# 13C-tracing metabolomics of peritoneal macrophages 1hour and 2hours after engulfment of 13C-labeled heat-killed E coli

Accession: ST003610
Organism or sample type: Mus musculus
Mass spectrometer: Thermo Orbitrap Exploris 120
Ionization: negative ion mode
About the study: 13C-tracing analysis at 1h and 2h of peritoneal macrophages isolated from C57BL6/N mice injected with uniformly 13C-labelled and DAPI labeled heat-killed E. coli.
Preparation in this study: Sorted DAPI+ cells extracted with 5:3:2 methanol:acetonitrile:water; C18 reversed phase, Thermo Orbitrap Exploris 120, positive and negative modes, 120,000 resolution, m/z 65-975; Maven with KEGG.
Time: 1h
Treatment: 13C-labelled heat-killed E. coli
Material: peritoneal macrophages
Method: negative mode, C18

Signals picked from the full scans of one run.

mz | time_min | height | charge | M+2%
134.897 | 3.72 | 2.3e5 | - | -
166.994 | 3.72 | 2.2e5 | - | -
152.884 | 3.72 | 2.0e5 | - | -
263.950 | 3.72 | 1.8e5 | - | -
307.194 | 3.72 | 1.6e5 | - | -
207.106 | 3.72 | 1.1e5 | - | -
375.278 | 3.72 | 9.8e4 | - | -
516.391 | 3.72 | 6.4e4 | - | -
411.170 | 3.73 | 1.7e5 | - | -
239.094 | 3.73 | 1.6e5 | - | -
150.887 | 3.73 | 1.5e5 | - | -
540.367 | 3.73 | 1.5e5 | - | -
161.914 | 3.73 | 1.4e5 | - | -
222.121 | 3.73 | 7.3e4 | - | -
201.077 | 3.73 | 7.2e4 | - | -
164.083 | 3.73 | 6.5e4 | - | -
582.378 | 3.73 | 3.7e5 | 1 | -
187.098 | 3.73 | 3.4e5 | - | -
115.921 | 3.73 | 1.7e5 | - | -
134.891 | 3.73 | 1.6e5 | - | -
765.912 | 3.73 | 9.8e4 | 2 | -
284.775 | 3.73 | 7.2e4 | - | -
268.801 | 3.73 | 3.1e5 | - | -
122.072 | 3.73 | 3.0e5 | - | -
429.214 | 3.73 | 2.7e5 | - | -
270.798 | 3.73 | 2.4e5 | - | -
266.804 | 3.73 | 2.1e5 | - | -
958.517 | 3.73 | 1.4e5 | 2 | -
144.923 | 3.73 | 1.2e5 | - | -
326.760 | 3.73 | 1.2e5 | - | -
210.842 | 3.73 | 1.1e5 | - | -
328.757 | 3.73 | 9.5e4 | - | -
212.839 | 3.73 | 7.0e4 | - | -
100.934 | 3.74 | 2.6e5 | - | -
197.808 | 3.74 | 1.9e5 | - | -
195.811 | 3.74 | 1.6e5 | - | -
102.957 | 3.74 | 1.4e5 | - | -
257.819 | 3.74 | 1.3e5 | - | -
255.822 | 3.74 | 9.8e4 | - | -
208.845 | 3.74 | 8.0e4 | - | -
444.674 | 3.74 | 7.3e4 | - | -
324.763 | 3.74 | 6.4e4 | - | -
386.715 | 3.74 | 6.0e4 | - | -
112.986 | 3.74 | 6.4e5 | - | -
343.995 | 3.74 | 3.7e5 | - | -
223.020 | 3.74 | 1.7e5 | - | -
228.125 | 3.74 | 1.2e5 | - | -
162.931 | 3.74 | 1.2e5 | - | -
305.173 | 3.74 | 8.2e4 | - | -
384.718 | 3.74 | 7.9e4 | - | -
164.840 | 3.74 | 7.7e4 | - | -
253.217 | 3.74 | 5.7e4 | - | -
196.902 | 3.75 | 6.7e5 | - | -
238.912 | 3.75 | 4.5e5 | - | -
236.916 | 3.75 | 4.5e5 | - | -
517.957 | 3.75 | 3.0e5 | - | -
156.991 | 3.75 | 2.5e5 | - | -
290.903 | 3.75 | 2.4e5 | - | -
132.953 | 3.75 | 2.0e5 | - | -
292.900 | 3.75 | 1.9e5 | - | -
514.962 | 3.75 | 1.0e5 | - | -
197.902 | 3.75 | 8.7e4 | - | -
239.912 | 3.75 | 7.1e4 | - | -
215.129 | 3.75 | 6.3e4 | - | -
967.521 | 3.75 | 5.8e4 | - | -
214.922 | 3.75 | 3.0e5 | - | -
202.890 | 3.75 | 1.3e5 | - | -
520.950 | 3.75 | 1.2e5 | - | -
347.003 | 3.75 | 1.0e5 | - | -
216.919 | 3.75 | 1.0e5 | - | -
470.254 | 3.75 | 9.6e4 | - | -
272.794 | 3.75 | 8.7e4 | - | -
136.946 | 3.75 | 8.2e4 | - | -
511.182 | 3.75 | 7.7e4 | - | -
157.863 | 3.75 | 6.2e4 | - | -
80.917 | 3.76 | 5.0e5 | - | -
119.924 | 3.76 | 4.5e5 | - | -
482.255 | 3.76 | 3.7e5 | 2 | -
138.890 | 3.76 | 2.8e5 | - | -
171.103 | 3.76 | 1.7e5 | - | -
103.004 | 3.76 | 1.7e5 | - | -
404.208 | 3.76 | 1.4e5 | - | -
242.176 | 3.76 | 1.3e5 | - | -
568.362 | 3.76 | 1.3e5 | - | -
120.923 | 3.76 | 1.1e5 | - | -
243.069 | 3.76 | 1.0e5 | - | -
185.118 | 3.76 | 6.3e4 | - | -
202.892 | 3.76 | 6.2e4 | - | -
352.774 | 3.76 | 5.8e4 | - | -
238.892 | 3.76 | 4.8e5 | - | -
100.968 | 3.76 | 3.8e5 | - | -
538.751 | 3.76 | 3.3e5 | - | -
280.866 | 3.76 | 2.9e5 | - | -
240.077 | 3.76 | 2.1e5 | - | -
540.748 | 3.76 | 2.0e5 | - | -
234.859 | 3.76 | 1.7e5 | - | -
260.874 | 3.76 | 1.6e5 | - | -
125.900 | 3.76 | 1.4e5 | - | -
174.954 | 3.76 | 1.1e5 | - | -
236.856 | 3.76 | 1.1e5 | - | -
